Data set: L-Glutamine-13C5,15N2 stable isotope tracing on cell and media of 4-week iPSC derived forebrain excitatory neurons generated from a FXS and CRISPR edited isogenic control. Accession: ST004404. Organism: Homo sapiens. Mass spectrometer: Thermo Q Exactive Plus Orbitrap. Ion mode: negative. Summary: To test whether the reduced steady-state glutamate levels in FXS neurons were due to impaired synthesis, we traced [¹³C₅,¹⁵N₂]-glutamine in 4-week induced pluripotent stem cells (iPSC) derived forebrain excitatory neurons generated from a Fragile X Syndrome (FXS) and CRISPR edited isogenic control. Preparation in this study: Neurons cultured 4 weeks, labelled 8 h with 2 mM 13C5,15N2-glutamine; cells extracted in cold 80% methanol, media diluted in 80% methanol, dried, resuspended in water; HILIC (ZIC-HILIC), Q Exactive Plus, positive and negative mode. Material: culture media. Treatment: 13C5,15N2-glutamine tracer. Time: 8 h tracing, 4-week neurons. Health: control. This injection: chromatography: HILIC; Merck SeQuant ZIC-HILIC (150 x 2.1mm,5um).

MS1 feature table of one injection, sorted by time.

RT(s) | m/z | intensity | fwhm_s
119 | 283.229 | 7.1e4 | 11
119 | 269.213 | 4.7e5 | 11
119 | 297.244 | 2.5e5 | 15
119 | 297.047 | 1.8e5 | 13
119 | 688.493 | 1.3e5 | 20
120 | 793.544 | 6.1e5 | 21
120 | 768.557 | 3.3e5 | 29
120 | 751.550 | 2.5e5 | 27
120 | 842.556 | 2.4e5 | 19
120 | 714.510 | 1.7e5 | 24
120 | 299.259 | 1.7e5 | 11
120 | 314.078 | 1.3e5 | 13
120 | 564.537 | 1.2e5 | 15
120 | 287.106 | 1.1e5 | 9
120 | 257.212 | 1.1e5 | 14
120 | 373.045 | 1.0e5 | 9
120 | 224.027 | 9.9e4 | 16
120 | 291.161 | 9.7e4 | 12
120 | 311.150 | 7.6e4 | 9
120 | 251.202 | 7.5e4 | 9
120 | 277.181 | 7.1e4 | 11
120 | 241.217 | 6.5e5 | 12
120 | 239.129 | 2.7e5 | 16
120 | 536.506 | 2.3e5 | 11
120 | 240.058 | 1.6e5 | 15
120 | 562.521 | 8.8e4 | 13
120 | 243.116 | 8.5e4 | 7
120 | 669.451 | 8.2e4 | 19
120 | 252.074 | 7.6e4 | 10
120 | 275.166 | 7.3e4 | 10
121 | 818.557 | 7.5e5 | 19
121 | 790.525 | 5.5e5 | 16
121 | 271.228 | 4.0e5 | 10
121 | 236.096 | 3.9e5 | 10
121 | 671.467 | 2.8e5 | 18
121 | 822.580 | 2.5e5 | 26
121 | 239.202 | 1.8e5 | 11
121 | 309.171 | 1.5e5 | 11
121 | 700.530 | 1.5e5 | 29
121 | 244.138 | 1.4e5 | 9
